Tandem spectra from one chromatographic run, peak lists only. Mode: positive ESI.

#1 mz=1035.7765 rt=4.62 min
mz	rel. int.
943.146	12
942.811	12
942.474	10
922.447	12
809.365	12
673.327	16
641.359	32
640.357	100
543.304	12
526.263	21
509.262	11
491.253	33
442.222	16
428.207	29
410.196	35
395.221	17
393.188	12
392.186	59
382.202	9
323.165	45
296.154	13
295.170	9
295.134	11
278.144	11
226.114	14
212.133	12
187.104	13
120.077	21

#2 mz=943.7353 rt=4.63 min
mz	rel. int.
878.201	24
877.950	21
817.426	18
817.088	20
816.427	20
757.387	21
756.892	25
700.851	18
700.345	25
666.679	24
666.346	32
666.010	27
583.316	20
578.293	17
453.235	21
360.186	29
344.175	58
340.155	50
263.134	68
245.120	58
236.143	20
235.139	100
227.097	24
226.114	22
217.129	89
136.071	85
120.078	23
70.064	17

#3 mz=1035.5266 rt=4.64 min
mz	rel. int.
943.144	9
942.809	11
922.447	12
809.366	11
673.327	15
641.360	30
640.357	100
543.306	14
526.263	17
509.265	11
492.255	9
491.254	30
428.207	10
411.199	8
410.197	34
395.222	20
393.189	11
392.186	58
367.227	9
323.165	36
296.154	10
295.135	13
278.145	9
231.165	8
226.114	12
212.135	13
187.104	10
120.077	21

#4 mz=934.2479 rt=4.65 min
mz	rel. int.
927.486	17
926.483	23
888.459	10
887.956	10
756.886	10
638.343	16
620.330	13
584.317	19
583.314	57
537.295	11
455.257	26
409.233	12
345.174	17
344.174	100
342.173	20
296.191	17
263.133	14
245.122	18
235.136	14
229.113	11
227.098	31
226.113	13
217.128	16
199.102	20
197.124	14
169.129	13
136.072	14
120.079	12

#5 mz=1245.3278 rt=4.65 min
mz	rel. int.
1033.598	4
1032.591	8
927.489	10
926.485	20
888.451	5
887.953	7
638.340	6
585.326	4
584.317	13
583.315	40
555.319	4
472.283	6
472.233	6
455.256	9
454.221	4
345.178	18
344.175	100
342.175	6
326.166	5
247.123	5
229.112	5
227.098	21
199.104	6

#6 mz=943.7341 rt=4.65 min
mz	rel. int.
882.985	20
882.485	23
826.443	28
825.935	24
738.453	18
730.361	26
615.860	24
583.314	21
510.792	16
455.315	26
422.168	21
421.164	82
340.154	19
326.166	20
324.222	17
292.125	100
264.130	18
259.123	23
245.180	38
245.123	18
235.140	24
217.129	32
211.139	18
197.124	36
183.145	16
181.093	33
169.130	26
136.073	85

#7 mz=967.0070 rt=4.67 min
mz	rel. int.
908.476	20
888.959	16
888.456	29
887.956	27
809.407	21
756.889	19
638.341	41
620.331	16
584.318	36
583.315	100
537.294	20
476.218	21
475.215	87
455.257	38
409.237	18
342.175	29
340.155	18
326.165	47
308.191	19
296.191	23
263.133	23
249.122	24
245.123	22
235.139	28
227.098	64
217.129	23
199.103	22
197.124	23

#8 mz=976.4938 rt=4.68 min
mz	rel. int.
911.212	28
910.961	31
910.713	31
910.462	16
888.453	18
860.768	18
860.432	16
816.422	21
757.390	27
756.891	26
710.360	28
710.023	44
709.691	33
700.851	27
700.349	33
578.291	22
475.214	40
453.238	27
360.185	25
340.154	47
326.165	17
263.134	58
245.123	54
235.139	100
227.098	23
226.113	22
217.128	77
136.072	75

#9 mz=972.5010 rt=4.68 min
mz	rel. int.
910.962	18
888.454	24
887.954	26
816.423	18
757.389	26
756.890	31
710.357	25
710.025	37
709.693	29
700.850	22
700.349	31
638.340	26
583.312	25
578.291	19
540.255	18
475.215	58
453.239	23
360.185	25
340.155	51
326.164	26
296.192	19
263.133	62
245.124	47
235.139	100
227.097	36
226.114	20
217.128	77
136.072	67

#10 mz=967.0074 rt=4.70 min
mz	rel. int.
908.474	19
888.455	25
887.955	23
809.407	22
756.890	18
638.341	42
620.329	18
584.318	37
583.315	100
537.293	20
476.218	19
475.214	84
472.282	18
455.257	40
409.237	18
342.175	28
340.155	20
326.165	43
296.191	28
263.133	25
249.122	27
245.123	25
235.139	28
227.098	74
217.129	27
199.103	23
197.124	23
136.072	20

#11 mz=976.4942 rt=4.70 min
mz	rel. int.
911.211	19
910.960	23
910.711	24
888.453	18
887.954	20
860.766	19
816.429	17
757.394	23
756.889	29
710.359	28
710.023	34
709.689	32
700.850	26
700.348	31
638.340	20
578.291	21
475.214	38
453.239	25
360.187	25
340.155	58
263.133	59
245.123	58
236.141	18
235.139	100
227.098	23
226.113	27
217.129	88
136.072	71

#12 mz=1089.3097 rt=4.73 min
mz	rel. int.
673.326	15
641.358	33
640.356	100
543.303	15
526.261	16
509.264	10
492.257	11
491.253	33
481.268	10
473.268	11
463.260	9
442.226	10
428.206	13
410.196	31
395.222	18
394.197	10
393.187	10
392.185	51
323.166	40
296.153	11
295.134	12
278.143	9
231.165	11
226.113	14
216.094	18
215.134	12
187.139	20
120.077	16

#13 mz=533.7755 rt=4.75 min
mz	rel. int.
471.216	10
415.228	6
374.166	8
326.165	12
318.176	7
316.160	9
298.167	6
279.167	6
247.139	19
246.127	5
245.123	31
228.102	5
227.097	42
220.148	6
219.144	30
218.131	6
217.128	33
199.103	18
181.100	6
180.097	50
169.093	12
141.099	8
121.081	9
120.078	100
70.065	4

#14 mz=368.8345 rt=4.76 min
mz	rel. int.
326.138	44
318.124	6
317.135	8
285.123	7
275.126	8
262.125	9
226.081	5
222.095	10
221.086	5
180.098	6
171.077	7
121.079	9
121.061	5
120.077	100
103.051	12

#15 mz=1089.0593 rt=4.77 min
mz	rel. int.
840.475	20
673.325	22
641.359	33
640.355	100
622.347	16
543.303	16
527.268	16
526.263	32
509.262	26
492.256	17
491.254	50
411.201	16
410.196	54
395.221	28
393.190	23
392.186	88
323.165	65
313.145	14
296.155	19
295.171	14
295.135	17
226.113	17
219.130	19
216.091	17
215.134	14
212.135	21
187.140	28
120.077	31

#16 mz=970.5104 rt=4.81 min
mz	rel. int.
908.474	23
888.456	24
809.405	24
756.892	17
638.342	31
620.329	15
584.317	31
583.314	100
537.294	18
490.233	15
489.229	43
455.257	37
409.236	17
391.226	17
342.175	27
340.153	21
326.165	33
296.191	26
263.135	52
245.122	22
235.139	34
227.097	65
217.128	28
199.104	21
197.123	26
169.128	16
164.069	41
136.072	20

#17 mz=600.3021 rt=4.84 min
mz	rel. int.
571.286	6
570.281	5
562.295	4
542.249	7
534.299	6
473.227	7
471.217	9
443.220	4
326.168	17
319.178	5
316.157	10
313.148	20
298.166	9
267.139	4
247.139	13
246.127	4
245.122	11
228.100	7
227.097	37
219.144	22
217.132	10
199.101	16
169.095	5
167.087	5
166.082	16
121.080	11
120.077	100
72.081	5

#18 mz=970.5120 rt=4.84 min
mz	rel. int.
908.478	15
638.344	26
584.313	17
583.314	49
537.293	15
489.227	19
455.256	30
453.238	15
391.227	15
343.237	20
342.234	100
342.178	17
340.156	19
326.166	45
308.190	13
296.190	20
263.135	30
245.125	20
235.140	26
227.098	40
217.127	23
211.140	38
197.125	38
183.144	29
169.129	18
164.069	18
136.072	26
120.079	15

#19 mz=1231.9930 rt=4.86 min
mz	rel. int.
1033.599	8
1032.593	14
933.525	5
927.487	15
926.484	30
871.456	7
868.451	5
867.953	6
639.343	5
638.342	17
584.318	17
583.315	50
555.321	5
537.294	6
472.283	5
472.233	8
455.258	11
454.226	5
409.237	7
345.178	15
344.175	100
342.175	8
340.156	9
308.190	5
296.191	5
229.114	6
227.098	17
199.103	5

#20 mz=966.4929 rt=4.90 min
mz	rel. int.
871.459	28
861.101	22
860.771	22
710.360	29
710.025	42
709.689	36
610.335	20
609.328	41
583.314	47
540.257	23
507.253	23
476.218	26
475.213	81
453.238	45
365.212	46
360.184	29
342.175	22
340.156	100
337.217	33
326.165	43
263.134	48
245.123	44
235.139	56
227.098	67
226.113	48
217.128	60
199.103	33
136.072	33

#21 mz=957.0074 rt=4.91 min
mz	rel. int.
933.527	29
908.473	23
871.461	21
868.452	24
867.953	22
809.408	21
638.340	46
609.330	22
584.318	36
583.315	100
476.217	24
475.215	90
472.284	22
455.257	36
453.239	33
365.212	29
342.175	33
340.155	69
337.218	18
326.166	47
263.133	18
249.122	26
245.123	28
227.098	78
226.114	32
217.129	21
199.104	27
150.054	22

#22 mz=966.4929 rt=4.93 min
mz	rel. int.
871.456	29
860.770	22
710.025	30
709.691	30
610.337	22
609.331	36
583.315	51
476.214	26
475.214	85
455.258	25
453.238	50
425.246	25
365.212	52
360.186	31
342.174	27
340.154	100
337.217	48
326.165	37
296.191	24
263.134	54
249.121	25
245.123	43
235.139	60
227.098	71
226.114	43
217.130	55
199.104	27
136.072	40

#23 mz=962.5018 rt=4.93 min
mz	rel. int.
871.451	33
867.953	27
638.344	36
609.328	38
583.313	63
540.254	24
476.217	34
475.217	97
455.256	32
453.238	52
365.212	50
360.186	38
342.175	32
340.156	100
337.218	42
326.166	57
308.191	23
281.119	27
263.133	52
249.123	37
245.123	69
235.139	48
227.099	87
226.115	47
217.129	33
199.104	44
197.124	27
136.072	35

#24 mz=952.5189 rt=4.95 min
mz	rel. int.
934.530	20
933.526	32
908.474	29
871.463	20
868.455	25
867.952	24
834.458	19
809.409	22
638.343	40
584.318	34
583.314	100
472.284	22
458.259	23
457.258	74
455.254	38
453.239	31
365.212	26
342.176	35
340.156	75
326.166	55
296.191	20
263.134	23
245.123	25
231.165	22
227.098	83
226.113	28
217.129	26
199.103	28

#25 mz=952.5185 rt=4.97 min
mz	rel. int.
933.526	23
908.477	22
871.457	21
867.950	18
834.464	18
809.405	22
638.343	39
609.329	26
584.318	34
583.315	97
458.262	30
457.257	100
455.258	41
453.238	33
365.213	33
360.186	19
342.175	31
340.156	68
337.218	22
326.165	50
296.192	18
263.132	23
245.123	29
231.165	24
227.097	84
226.113	35
217.129	21
199.104	31

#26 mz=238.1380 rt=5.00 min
mz	rel. int.
238.137	10
179.120	9
178.118	100
149.078	4
148.071	15
136.109	25
119.082	7
109.062	7

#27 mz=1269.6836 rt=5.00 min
mz	rel. int.
1040.568	20
1039.570	36
1033.596	12
1032.593	27
871.457	11
868.454	8
867.947	9
682.382	8
639.345	9
638.341	27
585.316	13
584.317	22
583.314	62
537.296	7
458.263	25
457.258	100
455.257	16
453.240	7
409.234	10
365.212	7
342.173	10
340.156	12
327.168	7
326.165	33
308.190	10
296.190	8
227.097	36
199.103	9

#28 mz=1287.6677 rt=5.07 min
mz	rel. int.
1283.665	12
1072.548	13
1071.546	19
1064.064	17
1063.556	22
1063.061	23
868.453	16
867.953	20
640.356	16
638.343	26
617.291	12
584.321	31
583.312	55
507.253	13
490.233	25
489.230	100
475.215	38
457.257	12
455.258	20
365.214	19
360.188	12
340.156	22
327.169	15
326.166	65
263.135	36
245.124	21
227.098	45
217.129	20

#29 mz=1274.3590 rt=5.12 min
mz	rel. int.
1054.587	20
1053.584	34
1033.591	14
1032.598	25
908.475	12
871.456	14
868.455	12
867.951	10
682.385	10
639.345	13
638.341	41
609.326	10
584.318	26
583.316	87
472.279	34
471.274	100
457.262	18
455.258	18
453.239	12
409.238	14
395.260	11
340.159	17
327.165	12
326.165	44
308.192	11
298.169	10
245.182	18
227.098	43

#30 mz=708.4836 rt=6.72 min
mz	rel. int.
708.490	84
691.448	59
579.324	20
278.215	16
277.211	100
234.187	19
233.186	80
209.115	17
177.108	39
165.088	20
147.077	23
133.083	82
121.062	20
89.058	49

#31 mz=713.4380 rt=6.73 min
mz	rel. int.
713.436	100

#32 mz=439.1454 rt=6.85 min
mz	rel. int.
439.145	100
424.121	3
423.123	3
409.097	5
397.094	2
396.092	5
391.143	3
383.082	5
244.072	3
232.076	3
208.075	6

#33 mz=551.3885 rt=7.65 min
mz	rel. int.
393.228	7
375.256	10
374.754	48
374.253	100
338.204	8
337.266	5
337.200	54
320.195	7
319.191	24
263.232	8
243.139	18
206.120	21
197.117	39
149.009	18
130.998	20

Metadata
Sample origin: Mus musculus
MS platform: impact
Run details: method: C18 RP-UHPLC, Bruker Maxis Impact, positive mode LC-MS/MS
